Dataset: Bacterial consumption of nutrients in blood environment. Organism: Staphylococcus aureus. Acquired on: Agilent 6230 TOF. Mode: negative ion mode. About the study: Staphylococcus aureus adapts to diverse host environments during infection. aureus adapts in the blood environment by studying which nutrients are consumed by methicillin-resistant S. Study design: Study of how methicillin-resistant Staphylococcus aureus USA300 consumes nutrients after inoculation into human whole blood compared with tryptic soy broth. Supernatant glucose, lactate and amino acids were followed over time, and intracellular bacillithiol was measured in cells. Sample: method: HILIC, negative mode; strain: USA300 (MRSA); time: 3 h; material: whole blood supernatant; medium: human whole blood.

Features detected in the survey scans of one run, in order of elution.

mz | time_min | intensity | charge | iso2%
759.372 | 5.63 | 1.1e4 | - | -
1035.811 | 5.63 | 8.3e3 | - | -
881.841 | 5.63 | 7.3e3 | - | -
826.852 | 5.65 | 2.8e4 | - | -
1178.126 | 5.65 | 6.3e3 | - | -
691.384 | 5.67 | 9.6e3 | - | -
657.389 | 5.67 | 9.2e3 | - | -
1087.479 | 5.67 | 7.3e3 | - | -
111.854 | 5.68 | 8.1e3 | - | -
1051.811 | 5.70 | 7.4e3 | - | -
821.847 | 5.72 | 6.9e3 | 1 | -
810.916 | 5.77 | 6.5e3 | - | -
711.873 | 5.77 | 6.2e3 | - | -
632.319 | 5.82 | 6.8e3 | - | -
674.942 | 5.82 | 6.3e3 | - | -
608.316 | 5.83 | 1.4e4 | 1 | -
218.953 | 5.85 | 1.9e4 | - | -
1016.237 | 5.85 | 8.1e3 | - | -
540.329 | 5.87 | 1.7e4 | 1 | -
744.291 | 5.87 | 1.2e4 | 1 | -
812.279 | 5.87 | 9.2e3 | 1 | -
948.252 | 5.87 | 8.4e3 | 1 | -
1084.222 | 5.87 | 7.5e3 | 1 | -
302.999 | 5.87 | 6.5e3 | - | -
676.304 | 5.88 | 1.3e4 | 1 | -
1152.213 | 5.88 | 8.4e3 | - | -
880.267 | 5.88 | 7.8e3 | - | -
658.889 | 5.88 | 7.6e3 | - | -
606.955 | 5.88 | 6.5e3 | - | -
997.329 | 5.93 | 1.0e4 | 2 | -
1099.310 | 5.95 | 9.5e3 | - | -
145.975 | 5.95 | 6.9e3 | - | -
385.938 | 5.97 | 1.5e4 | - | -
861.353 | 5.97 | 1.1e4 | - | -
1031.323 | 5.97 | 8.8e3 | 2 | -
725.878 | 5.98 | 1.7e4 | - | -
963.335 | 6.00 | 1.0e4 | - | -
1167.301 | 6.00 | 8.7e3 | - | -
568.362 | 6.00 | 6.4e3 | - | -
827.360 | 6.03 | 1.2e4 | - | -
793.366 | 6.05 | 1.3e4 | - | -
895.347 | 6.05 | 1.1e4 | - | -
929.341 | 6.05 | 1.0e4 | - | -
793.885 | 6.07 | 1.3e4 | - | -
725.378 | 6.07 | 1.1e4 | - | -
1065.326 | 6.07 | 1.0e4 | - | -
182.040 | 6.07 | 8.1e3 | - | -
250.024 | 6.08 | 1.0e4 | - | -
1133.824 | 6.08 | 8.6e3 | - | -
1133.301 | 6.10 | 9.2e3 | - | -
779.860 | 6.10 | 6.8e3 | - | -
362.940 | 6.10 | 6.4e3 | - | -
861.875 | 6.12 | 1.3e4 | - | -
182.986 | 6.13 | 7.4e3 | - | -
1037.999 | 6.15 | 7.4e3 | - | -
688.958 | 6.18 | 6.5e3 | - | -
177.064 | 6.20 | 7.7e3 | - | -
301.070 | 6.23 | 1.1e4 | - | -
133.922 | 6.23 | 8.6e3 | - | -
240.086 | 6.23 | 7.9e3 | - | -
623.417 | 6.23 | 7.9e3 | - | -
564.331 | 6.23 | 7.7e3 | - | -
279.070 | 6.23 | 6.8e3 | - | -
339.231 | 6.25 | 2.2e4 | 1 | -
212.963 | 6.25 | 1.0e4 | - | -
126.987 | 6.25 | 7.2e3 | - | -
812.278 | 6.27 | 1.0e4 | 1 | -
210.967 | 6.27 | 7.7e3 | - | -
540.329 | 6.28 | 1.8e4 | 1 | -
880.266 | 6.28 | 9.1e3 | 1 | -
198.013 | 6.28 | 8.2e3 | - | -
172.017 | 6.28 | 7.5e3 | - | -
404.266 | 6.28 | 7.2e3 | - | -
211.081 | 6.28 | 7.0e3 | - | -
213.047 | 6.28 | 7.0e3 | - | -
224.015 | 6.28 | 6.5e3 | - | -
744.292 | 6.30 | 1.2e4 | 1 | -
1016.239 | 6.30 | 7.3e3 | - | -
676.304 | 6.32 | 1.4e4 | - | -
948.253 | 6.32 | 9.0e3 | 1 | -
1084.226 | 6.32 | 7.3e3 | 1 | -
145.054 | 6.32 | 6.1e3 | - | -
608.316 | 6.33 | 1.6e4 | 1 | -
1152.213 | 6.33 | 8.1e3 | 1 | -
1065.309 | 6.37 | 8.0e3 | - | -
1035.803 | 6.37 | 7.6e3 | - | -
170.944 | 6.37 | 6.6e3 | - | -
787.846 | 6.38 | 7.7e3 | - | -
657.888 | 6.40 | 1.8e4 | - | -
793.491 | 6.40 | 1.0e4 | - | -
929.841 | 6.40 | 9.4e3 | - | -
740.491 | 6.40 | 9.4e3 | 1 | -
855.834 | 6.40 | 7.7e3 | 1 | -
745.866 | 6.40 | 7.4e3 | - | -
1059.797 | 6.42 | 7.3e3 | - | -
793.865 | 6.43 | 1.5e4 | - | -
301.067 | 6.43 | 9.3e3 | - | -
111.856 | 6.43 | 7.7e3 | - | -
792.491 | 6.45 | 3.7e4 | - | -
997.825 | 6.45 | 8.8e3 | - | -
